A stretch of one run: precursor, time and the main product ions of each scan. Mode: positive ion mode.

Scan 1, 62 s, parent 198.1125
```text
Mz 50.998 Int 4
Mz 54.060 Int 4
Mz 55.055 Int 5
Mz 70.066 Int 6
Mz 74.097 Int 11
Mz 98.061 Int 7
Mz 115.964 Int 6
Mz 123.044 Int 5
Mz 136.076 Int 5
Mz 152.107 Int 9
Mz 156.103 Int 6
Mz 180.101 Int 6
Mz 180.114 Int 10
Mz 198.111 Int 100
```

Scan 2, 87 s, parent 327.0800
```text
Mz 53.080 Int 5
Mz 65.934 Int 5
Mz 134.047 Int 27
Mz 149.071 Int 7
Mz 247.119 Int 100
Mz 307.943 Int 7
Mz 309.182 Int 7
```

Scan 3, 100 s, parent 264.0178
```text
Mz 56.927 Int 9
Mz 88.053 Int 10
Mz 105.892 Int 9
Mz 208.883 Int 12
Mz 220.028 Int 17
Mz 226.893 Int 14
Mz 236.020 Int 10
Mz 238.039 Int 50
Mz 264.018 Int 100
```

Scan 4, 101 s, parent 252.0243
```text
Mz 53.934 Int 5
Mz 72.081 Int 8
Mz 84.081 Int 7
Mz 84.960 Int 7
Mz 86.097 Int 11
Mz 154.926 Int 6
Mz 184.144 Int 6
Mz 252.025 Int 100
```

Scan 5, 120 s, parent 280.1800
```text
Mz 81.909 Int 6
Mz 83.957 Int 5
Mz 86.097 Int 23
Mz 151.086 Int 15
Mz 221.129 Int 43
Mz 245.140 Int 14
Mz 280.177 Int 100
```

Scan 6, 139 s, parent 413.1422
```text
Mz 53.974 Int 5
Mz 70.066 Int 12
Mz 86.097 Int 13
Mz 101.869 Int 7
Mz 120.081 Int 7
Mz 413.140 Int 100
```

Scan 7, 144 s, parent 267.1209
```text
Mz 65.950 Int 5
Mz 69.071 Int 5
Mz 84.081 Int 14
Mz 86.079 Int 5
Mz 109.064 Int 6
Mz 110.071 Int 18
Mz 130.087 Int 6
Mz 207.112 Int 14
Mz 208.098 Int 8
Mz 231.103 Int 7
Mz 239.000 Int 7
Mz 267.119 Int 100
```

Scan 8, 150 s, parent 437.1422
```text
Mz 70.066 Int 10
Mz 72.081 Int 11
Mz 84.045 Int 5
Mz 84.081 Int 5
Mz 86.097 Int 18
Mz 120.081 Int 7
Mz 144.875 Int 5
Mz 324.158 Int 5
Mz 410.802 Int 5
Mz 437.142 Int 100
```

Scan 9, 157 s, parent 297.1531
```text
Mz 72.081 Int 2
Mz 81.070 Int 2
Mz 83.022 Int 9
Mz 86.097 Int 4
Mz 93.070 Int 2
Mz 95.086 Int 2
Mz 105.137 Int 2
Mz 107.086 Int 3
Mz 139.051 Int 2
Mz 145.102 Int 2
Mz 147.117 Int 3
Mz 157.102 Int 2
Mz 158.929 Int 3
Mz 171.117 Int 3
Mz 183.118 Int 2
Mz 185.133 Int 2
Mz 194.115 Int 60
Mz 209.133 Int 3
Mz 215.145 Int 3
Mz 223.150 Int 2
Mz 232.929 Int 14
Mz 237.121 Int 75
Mz 237.160 Int 2
Mz 238.126 Int 3
Mz 250.939 Int 10
Mz 251.178 Int 2
Mz 279.212 Int 10
Mz 297.154 Int 100
```

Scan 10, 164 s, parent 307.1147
```text
Mz 81.070 Int 7
Mz 86.097 Int 11
Mz 93.070 Int 10
Mz 99.080 Int 6
Mz 145.101 Int 8
Mz 209.135 Int 8
Mz 234.111 Int 11
Mz 289.105 Int 14
Mz 289.154 Int 8
Mz 307.113 Int 100
```

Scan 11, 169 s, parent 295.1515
```text
Mz 84.081 Int 10
Mz 85.065 Int 8
Mz 86.063 Int 7
Mz 86.096 Int 6
Mz 91.038 Int 6
Mz 107.085 Int 8
Mz 120.081 Int 9
Mz 136.076 Int 10
Mz 151.076 Int 8
Mz 207.118 Int 9
Mz 222.076 Int 15
Mz 236.092 Int 8
Mz 277.143 Int 16
Mz 295.153 Int 100
```

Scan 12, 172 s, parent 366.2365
```text
Mz 55.055 Int 1
Mz 72.081 Int 1
Mz 81.070 Int 1
Mz 84.081 Int 1
Mz 86.097 Int 9
Mz 91.054 Int 1
Mz 93.070 Int 1
Mz 93.941 Int 1
Mz 95.086 Int 1
Mz 105.071 Int 1
Mz 108.078 Int 2
Mz 120.081 Int 2
Mz 128.061 Int 1
Mz 133.102 Int 1
Mz 140.068 Int 2
Mz 145.101 Int 1
Mz 150.053 Int 5
Mz 154.084 Int 14
Mz 173.128 Int 1
Mz 253.152 Int 41
Mz 257.189 Int 1
Mz 265.194 Int 1
Mz 311.199 Int 4
Mz 320.186 Int 4
Mz 329.212 Int 1
Mz 330.375 Int 1
Mz 349.201 Int 1
Mz 366.237 Int 100
```

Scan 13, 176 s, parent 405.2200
```text
Mz 62.941 Int 17
Mz 70.066 Int 26
Mz 84.082 Int 30
Mz 120.082 Int 28
Mz 121.881 Int 20
Mz 152.070 Int 94
Mz 369.448 Int 23
Mz 387.216 Int 100
```

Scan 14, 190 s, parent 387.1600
```text
Mz 56.938 Int 1
Mz 60.983 Int 1
Mz 63.994 Int 1
Mz 78.024 Int 1
Mz 83.086 Int 1
Mz 86.097 Int 2
Mz 95.086 Int 2
Mz 107.049 Int 1
Mz 107.085 Int 1
Mz 114.857 Int 1
Mz 124.076 Int 2
Mz 126.092 Int 2
Mz 138.092 Int 5
Mz 165.899 Int 1
Mz 166.087 Int 11
Mz 180.102 Int 100
Mz 181.106 Int 8
Mz 181.162 Int 1
Mz 192.040 Int 3
Mz 208.097 Int 22
Mz 245.165 Int 2
Mz 262.074 Int 5
Mz 290.110 Int 1
Mz 305.185 Int 12
```

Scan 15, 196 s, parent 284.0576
```text
Mz 72.938 Int 3
Mz 93.070 Int 3
Mz 95.086 Int 2
Mz 107.049 Int 16
Mz 107.086 Int 2
Mz 108.053 Int 13
Mz 109.054 Int 3
Mz 119.085 Int 2
Mz 121.066 Int 2
Mz 121.101 Int 3
Mz 126.984 Int 2
Mz 131.086 Int 3
Mz 134.069 Int 3
Mz 139.075 Int 2
Mz 146.069 Int 2
Mz 162.064 Int 3
Mz 165.018 Int 2
Mz 183.029 Int 3
Mz 187.006 Int 4
Mz 188.079 Int 3
Mz 189.081 Int 4
Mz 223.147 Int 3
Mz 224.165 Int 4
Mz 225.022 Int 4
Mz 243.033 Int 12
Mz 261.042 Int 100
Mz 262.045 Int 3
Mz 265.113 Int 9
```

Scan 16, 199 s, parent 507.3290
```text
Mz 50.990 Int 5
Mz 70.066 Int 6
Mz 81.026 Int 5
Mz 86.097 Int 13
Mz 101.095 Int 5
Mz 507.332 Int 100
```

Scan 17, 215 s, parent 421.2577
```text
Mz 81.070 Int 14
Mz 93.070 Int 50
Mz 95.086 Int 28
Mz 101.060 Int 25
Mz 105.070 Int 27
Mz 107.086 Int 26
Mz 121.065 Int 15
Mz 131.086 Int 14
Mz 133.101 Int 35
Mz 145.101 Int 31
Mz 147.117 Int 25
Mz 159.117 Int 28
Mz 161.096 Int 60
Mz 161.133 Int 24
Mz 173.096 Int 27
Mz 175.112 Int 26
Mz 187.112 Int 26
Mz 189.129 Int 22
Mz 191.107 Int 27
Mz 205.123 Int 42
Mz 207.138 Int 58
Mz 229.159 Int 15
Mz 234.149 Int 28
Mz 349.216 Int 48
Mz 367.227 Int 79
Mz 385.237 Int 100
Mz 403.248 Int 76
Mz 421.263 Int 90
```

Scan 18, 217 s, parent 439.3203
```text
Mz 81.070 Int 34
Mz 93.070 Int 13
Mz 95.086 Int 42
Mz 105.071 Int 23
Mz 107.086 Int 28
Mz 109.101 Int 32
Mz 119.086 Int 41
Mz 121.102 Int 46
Mz 131.086 Int 14
Mz 133.101 Int 34
Mz 145.101 Int 29
Mz 147.117 Int 43
Mz 149.133 Int 12
Mz 159.118 Int 36
Mz 161.096 Int 39
Mz 161.133 Int 13
Mz 175.111 Int 25
Mz 175.149 Int 14
Mz 187.148 Int 33
Mz 189.164 Int 25
Mz 201.127 Int 26
Mz 201.164 Int 25
Mz 215.144 Int 13
Mz 215.180 Int 28
Mz 219.137 Int 22
Mz 227.180 Int 14
Mz 421.311 Int 49
Mz 439.325 Int 100
```

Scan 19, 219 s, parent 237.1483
```text
Mz 81.070 Int 27
Mz 93.070 Int 22
Mz 95.086 Int 50
Mz 107.086 Int 13
Mz 109.065 Int 11
Mz 109.101 Int 15
Mz 111.044 Int 10
Mz 111.081 Int 10
Mz 117.070 Int 12
Mz 119.086 Int 10
Mz 121.065 Int 12
Mz 121.101 Int 75
Mz 123.117 Int 11
Mz 131.086 Int 25
Mz 135.080 Int 57
Mz 157.102 Int 14
Mz 159.117 Int 61
Mz 161.048 Int 14
Mz 163.112 Int 10
Mz 173.133 Int 34
Mz 177.128 Int 31
Mz 181.086 Int 66
Mz 191.144 Int 23
Mz 193.027 Int 13
Mz 195.117 Int 9
Mz 201.128 Int 41
Mz 219.138 Int 99
Mz 237.147 Int 100
```

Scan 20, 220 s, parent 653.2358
```text
Mz 105.083 Int 7
Mz 180.102 Int 11
Mz 212.866 Int 7
Mz 232.175 Int 7
Mz 287.233 Int 7
Mz 333.063 Int 66
Mz 343.164 Int 100
Mz 361.171 Int 7
Mz 374.096 Int 8
Mz 466.748 Int 8
Mz 634.257 Int 8
```

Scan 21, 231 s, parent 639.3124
```text
Mz 54.951 Int 1
Mz 64.090 Int 1
Mz 89.017 Int 1
Mz 212.066 Int 54
Mz 224.066 Int 76
Mz 225.068 Int 5
Mz 327.034 Int 2
Mz 337.150 Int 3
Mz 345.156 Int 100
Mz 346.159 Int 10
Mz 389.145 Int 55
Mz 390.149 Int 3
Mz 470.240 Int 17
Mz 514.230 Int 41
Mz 515.231 Int 2
Mz 639.315 Int 9
```

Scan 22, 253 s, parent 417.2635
```text
Mz 81.070 Int 26
Mz 93.070 Int 26
Mz 95.086 Int 40
Mz 101.060 Int 21
Mz 105.070 Int 21
Mz 107.086 Int 65
Mz 109.102 Int 31
Mz 121.101 Int 31
Mz 123.080 Int 20
Mz 123.117 Int 20
Mz 125.096 Int 21
Mz 133.101 Int 33
Mz 135.081 Int 33
Mz 145.102 Int 32
Mz 159.117 Int 26
Mz 167.071 Int 27
Mz 171.117 Int 27
Mz 199.149 Int 26
Mz 211.149 Int 21
Mz 215.144 Int 25
Mz 241.122 Int 26
Mz 273.149 Int 30
Mz 275.165 Int 26
Mz 353.247 Int 36
Mz 363.232 Int 46
Mz 375.214 Int 42
Mz 381.243 Int 100
Mz 399.254 Int 91
```

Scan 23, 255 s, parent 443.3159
```text
Mz 69.070 Int 29
Mz 81.070 Int 37
Mz 93.070 Int 21
Mz 95.086 Int 38
Mz 105.070 Int 18
Mz 107.086 Int 46
Mz 109.101 Int 38
Mz 119.086 Int 22
Mz 121.101 Int 23
Mz 133.101 Int 21
Mz 145.101 Int 24
Mz 147.117 Int 26
Mz 157.101 Int 21
Mz 159.117 Int 32
Mz 171.117 Int 20
Mz 185.133 Int 16
Mz 197.133 Int 18
Mz 199.148 Int 17
Mz 211.148 Int 27
Mz 229.160 Int 25
Mz 335.239 Int 24
Mz 353.248 Int 100
Mz 354.251 Int 42
Mz 371.258 Int 55
Mz 372.260 Int 24
Mz 389.270 Int 61
Mz 390.272 Int 28
Mz 425.310 Int 44
```

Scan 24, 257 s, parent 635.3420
```text
Mz 148.073 Int 20
Mz 184.074 Int 1
Mz 202.084 Int 47
Mz 203.088 Int 2
Mz 204.064 Int 13
Mz 206.079 Int 23
Mz 232.096 Int 1
Mz 327.168 Int 18
Mz 331.163 Int 100
Mz 332.167 Int 5
Mz 635.340 Int 2
```

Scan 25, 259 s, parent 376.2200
```text
Mz 72.938 Int 1
Mz 74.060 Int 2
Mz 81.070 Int 2
Mz 95.086 Int 1
Mz 118.852 Int 2
Mz 119.086 Int 2
Mz 121.102 Int 3
Mz 131.086 Int 2
Mz 155.087 Int 2
Mz 159.117 Int 2
Mz 202.084 Int 3
Mz 247.773 Int 1
Mz 250.143 Int 1
Mz 250.180 Int 2
Mz 313.213 Int 9
Mz 314.217 Int 3
Mz 357.204 Int 100
Mz 357.272 Int 4
Mz 358.207 Int 41
Mz 359.213 Int 2
Mz 376.219 Int 38
```

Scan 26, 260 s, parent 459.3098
```text
Mz 69.070 Int 13
Mz 71.050 Int 15
Mz 81.070 Int 34
Mz 85.065 Int 12
Mz 93.070 Int 17
Mz 95.086 Int 39
Mz 105.070 Int 31
Mz 107.086 Int 54
Mz 109.101 Int 34
Mz 111.081 Int 15
Mz 119.085 Int 29
Mz 121.101 Int 34
Mz 123.117 Int 31
Mz 133.101 Int 28
Mz 137.132 Int 11
Mz 145.101 Int 37
Mz 147.117 Int 44
Mz 149.096 Int 11
Mz 149.133 Int 12
Mz 151.075 Int 13
Mz 157.102 Int 15
Mz 159.118 Int 38
Mz 161.133 Int 12
Mz 175.112 Int 29
Mz 199.148 Int 12
Mz 275.165 Int 18
Mz 277.180 Int 100
Mz 441.301 Int 34
```

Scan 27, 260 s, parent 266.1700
```text
Mz 55.055 Int 6
Mz 67.055 Int 9
Mz 69.070 Int 8
Mz 81.070 Int 16
Mz 95.086 Int 8
Mz 107.086 Int 8
Mz 149.096 Int 10
Mz 201.165 Int 8
Mz 209.133 Int 8
Mz 266.173 Int 100
```

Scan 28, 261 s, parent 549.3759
```text
Mz 121.102 Int 6
Mz 132.992 Int 5
Mz 140.142 Int 4
Mz 153.104 Int 5
Mz 154.126 Int 4
Mz 260.832 Int 5
Mz 299.176 Int 10
Mz 300.183 Int 36
Mz 325.383 Int 6
Mz 401.687 Int 6
Mz 489.383 Int 6
Mz 532.283 Int 7
Mz 549.383 Int 100
```

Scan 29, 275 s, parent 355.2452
```text
Mz 81.070 Int 3
Mz 93.070 Int 2
Mz 95.086 Int 3
Mz 105.070 Int 3
Mz 107.086 Int 3
Mz 109.101 Int 2
Mz 119.086 Int 2
Mz 121.101 Int 3
Mz 131.085 Int 2
Mz 133.101 Int 2
Mz 135.117 Int 2
Mz 145.102 Int 3
Mz 147.117 Int 2
Mz 159.117 Int 5
Mz 161.133 Int 3
Mz 173.133 Int 3
Mz 185.133 Int 2
Mz 199.148 Int 3
Mz 213.165 Int 3
Mz 227.179 Int 2
Mz 251.179 Int 3
Mz 269.190 Int 7
Mz 315.195 Int 3
Mz 319.242 Int 1
Mz 337.178 Int 100
Mz 337.248 Int 2
Mz 338.181 Int 13
Mz 355.247 Int 88
```

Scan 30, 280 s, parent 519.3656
```text
Mz 69.071 Int 60
Mz 119.086 Int 100
Mz 121.101 Int 68
Mz 133.101 Int 63
Mz 153.988 Int 58
Mz 161.097 Int 86
Mz 249.282 Int 72
Mz 333.207 Int 66
```

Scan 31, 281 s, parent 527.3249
```text
Mz 81.070 Int 2
Mz 83.086 Int 3
Mz 86.012 Int 2
Mz 143.071 Int 2
Mz 147.117 Int 2
Mz 148.076 Int 2
Mz 150.091 Int 9
Mz 159.117 Int 2
Mz 166.087 Int 2
Mz 217.134 Int 9
Mz 328.202 Int 11
Mz 342.218 Int 100
Mz 343.221 Int 4
Mz 370.214 Int 11
Mz 384.229 Int 27
Mz 388.222 Int 16
Mz 401.707 Int 3
Mz 402.239 Int 21
Mz 403.243 Int 3
Mz 455.309 Int 3
Mz 467.302 Int 3
Mz 527.332 Int 57
```

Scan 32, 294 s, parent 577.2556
```text
Mz 165.018 Int 71
Mz 168.103 Int 22
Mz 180.102 Int 13
Mz 183.029 Int 52
Mz 184.780 Int 5
Mz 285.075 Int 100
Mz 293.189 Int 9
Mz 340.332 Int 6
Mz 531.398 Int 6
```

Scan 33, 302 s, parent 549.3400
```text
Mz 50.060 Int 1
Mz 96.996 Int 1
Mz 124.076 Int 2
Mz 134.096 Int 20
Mz 172.959 Int 2
Mz 180.102 Int 100
Mz 189.179 Int 2
Mz 245.165 Int 2
Mz 257.165 Int 34
Mz 305.188 Int 3
Mz 485.234 Int 2
```

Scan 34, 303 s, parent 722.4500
```text
Mz 56.078 Int 5
Mz 67.047 Int 5
Mz 180.102 Int 100
Mz 204.229 Int 6
Mz 305.186 Int 30
Mz 371.302 Int 7
Mz 409.331 Int 6
Mz 430.271 Int 46
Mz 484.659 Int 7
Mz 713.446 Int 7
```

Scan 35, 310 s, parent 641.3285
```text
Mz 202.084 Int 2
Mz 212.066 Int 33
Mz 224.066 Int 100
Mz 225.069 Int 4
Mz 315.168 Int 21
Mz 337.150 Int 64
Mz 338.155 Int 4
Mz 349.150 Int 10
Mz 641.329 Int 2
```

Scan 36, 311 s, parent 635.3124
```text
Mz 91.910 Int 2
Mz 164.048 Int 2
Mz 180.103 Int 3
Mz 224.060 Int 18
Mz 242.070 Int 4
Mz 245.154 Int 2
Mz 331.135 Int 20
Mz 343.142 Int 9
Mz 349.144 Int 100
Mz 350.147 Int 6
Mz 367.155 Int 30
Mz 385.143 Int 8
Mz 456.219 Int 11
Mz 462.324 Int 2
Mz 510.228 Int 17
Mz 586.720 Int 2
```

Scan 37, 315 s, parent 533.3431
```text
Mz 79.918 Int 5
Mz 187.112 Int 5
Mz 343.873 Int 5
Mz 411.355 Int 5
Mz 446.208 Int 7
Mz 515.332 Int 6
Mz 533.346 Int 100
```

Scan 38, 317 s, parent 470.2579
```text
Mz 69.070 Int 1
Mz 80.948 Int 10
Mz 81.070 Int 4
Mz 83.086 Int 2
Mz 93.070 Int 1
Mz 95.086 Int 5
Mz 105.070 Int 1
Mz 107.086 Int 2
Mz 109.101 Int 4
Mz 119.086 Int 1
Mz 121.101 Int 2
Mz 133.102 Int 3
Mz 135.117 Int 1
Mz 145.102 Int 1
Mz 147.117 Int 2
Mz 149.097 Int 1
Mz 157.102 Int 1
Mz 159.117 Int 1
Mz 161.133 Int 2
Mz 165.091 Int 1
Mz 180.102 Int 2
Mz 185.133 Int 1
Mz 359.441 Int 1
Mz 429.231 Int 28
Mz 430.235 Int 2
Mz 447.242 Int 100
Mz 448.245 Int 11
Mz 465.254 Int 1
```

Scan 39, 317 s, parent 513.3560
```text
Mz 171.082 Int 2
Mz 271.131 Int 2
Mz 330.726 Int 2
Mz 345.241 Int 10
Mz 357.199 Int 2
Mz 413.305 Int 3
Mz 441.731 Int 2
Mz 471.311 Int 3
Mz 472.311 Int 3
Mz 513.361 Int 100
```

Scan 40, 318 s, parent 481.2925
```text
Mz 56.908 Int 4
Mz 60.987 Int 4
Mz 90.977 Int 6
Mz 95.086 Int 6
Mz 286.801 Int 5
Mz 362.265 Int 6
Mz 385.786 Int 5
Mz 435.249 Int 35
Mz 481.288 Int 100
```

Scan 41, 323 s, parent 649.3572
```text
Mz 86.114 Int 7
Mz 140.068 Int 15
Mz 148.074 Int 18
Mz 190.085 Int 7
Mz 202.084 Int 100
Mz 238.265 Int 7
Mz 240.198 Int 8
Mz 248.996 Int 7
Mz 252.007 Int 8
Mz 313.153 Int 15
Mz 315.168 Int 56
Mz 327.168 Int 27
Mz 432.507 Int 9
```

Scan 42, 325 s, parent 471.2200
```text
Mz 80.948 Int 55
Mz 81.070 Int 1
Mz 95.086 Int 3
Mz 105.070 Int 1
Mz 107.086 Int 2
Mz 109.101 Int 4
Mz 119.086 Int 1
Mz 149.096 Int 2
Mz 161.133 Int 1
Mz 413.266 Int 11
Mz 429.232 Int 4
Mz 435.248 Int 100
Mz 436.254 Int 10
Mz 447.242 Int 7
Mz 448.245 Int 3
Mz 453.344 Int 1
Mz 465.254 Int 5
Mz 466.258 Int 2
Mz 471.226 Int 3
```

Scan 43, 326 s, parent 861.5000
```text
Mz 80.948 Int 30
Mz 86.070 Int 2
Mz 146.818 Int 2
Mz 205.922 Int 2
Mz 413.268 Int 13
Mz 435.249 Int 100
Mz 436.252 Int 5
Mz 471.226 Int 50
Mz 471.304 Int 10
Mz 472.232 Int 4
Mz 472.309 Int 2
Mz 518.716 Int 2
Mz 787.741 Int 2
```

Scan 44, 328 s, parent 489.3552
```text
Mz 63.046 Int 37
Mz 78.890 Int 40
Mz 93.070 Int 45
Mz 95.086 Int 63
Mz 107.086 Int 45
Mz 107.144 Int 35
Mz 109.101 Int 100
Mz 117.122 Int 40
Mz 121.101 Int 79
Mz 187.112 Int 53
Mz 190.793 Int 40
Mz 217.790 Int 45
Mz 409.226 Int 58
```

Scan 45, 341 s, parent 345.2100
```text
Mz 81.070 Int 3
Mz 93.069 Int 3
Mz 95.085 Int 3
Mz 139.883 Int 3
Mz 187.075 Int 5
Mz 203.107 Int 100
Mz 204.110 Int 4
Mz 215.107 Int 3
Mz 229.123 Int 4
Mz 243.137 Int 5
Mz 243.176 Int 7
Mz 285.185 Int 7
Mz 345.207 Int 62
```

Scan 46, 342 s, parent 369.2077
```text
Mz 71.086 Int 6
Mz 81.070 Int 5
Mz 100.879 Int 6
Mz 108.893 Int 7
Mz 109.102 Int 6
Mz 121.102 Int 7
Mz 159.117 Int 8
Mz 173.132 Int 10
Mz 268.100 Int 5
Mz 270.207 Int 6
Mz 287.201 Int 9
Mz 299.202 Int 9
Mz 346.274 Int 6
Mz 355.235 Int 5
Mz 369.207 Int 100
```

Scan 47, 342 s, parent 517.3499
```text
Mz 60.092 Int 2
Mz 107.085 Int 2
Mz 233.811 Int 2
Mz 267.970 Int 2
Mz 315.190 Int 2
Mz 329.209 Int 3
Mz 359.220 Int 2
Mz 392.124 Int 2
Mz 499.336 Int 3
Mz 517.347 Int 100
```

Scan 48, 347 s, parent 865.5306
```text
Mz 80.948 Int 100
Mz 82.945 Int 31
Mz 97.091 Int 3
Mz 177.976 Int 3
Mz 197.178 Int 3
Mz 267.041 Int 3
Mz 279.987 Int 4
Mz 435.252 Int 5
Mz 437.266 Int 13
Mz 473.240 Int 21
Mz 474.244 Int 6
Mz 475.241 Int 4
Mz 679.599 Int 4
Mz 738.377 Int 4
Mz 749.490 Int 4
```

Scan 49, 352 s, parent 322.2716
```text
Mz 72.046 Int 4
Mz 80.040 Int 3
Mz 81.070 Int 3
Mz 87.022 Int 3
Mz 138.905 Int 3
Mz 281.051 Int 14
Mz 283.030 Int 16
Mz 299.062 Int 100
Mz 300.062 Int 20
Mz 322.273 Int 49
```

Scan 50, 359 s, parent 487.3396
```text
Mz 55.055 Int 84
Mz 78.947 Int 62
Mz 109.101 Int 100
Mz 121.101 Int 64
Mz 376.195 Int 74
Mz 391.887 Int 79
Mz 458.449 Int 86
```

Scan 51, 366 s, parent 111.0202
```text
Mz 55.018 Int 2
Mz 55.055 Int 4
Mz 56.965 Int 2
Mz 69.070 Int 4
Mz 72.937 Int 2
Mz 77.999 Int 16
Mz 83.060 Int 2
Mz 87.004 Int 100
Mz 88.004 Int 45
Mz 89.002 Int 8
Mz 96.009 Int 13
Mz 97.010 Int 30
Mz 98.007 Int 3
```

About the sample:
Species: Rattus norvegicus
MS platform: Q Exactive
Study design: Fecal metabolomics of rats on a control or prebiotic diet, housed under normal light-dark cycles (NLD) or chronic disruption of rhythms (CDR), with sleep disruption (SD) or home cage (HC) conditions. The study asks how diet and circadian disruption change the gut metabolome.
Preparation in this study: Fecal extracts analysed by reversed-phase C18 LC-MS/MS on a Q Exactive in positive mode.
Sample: setting: normal light-dark cycle; material: feces; treatment: prebiotic diet
Data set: ONR Primary - Rat - fecal
Accession: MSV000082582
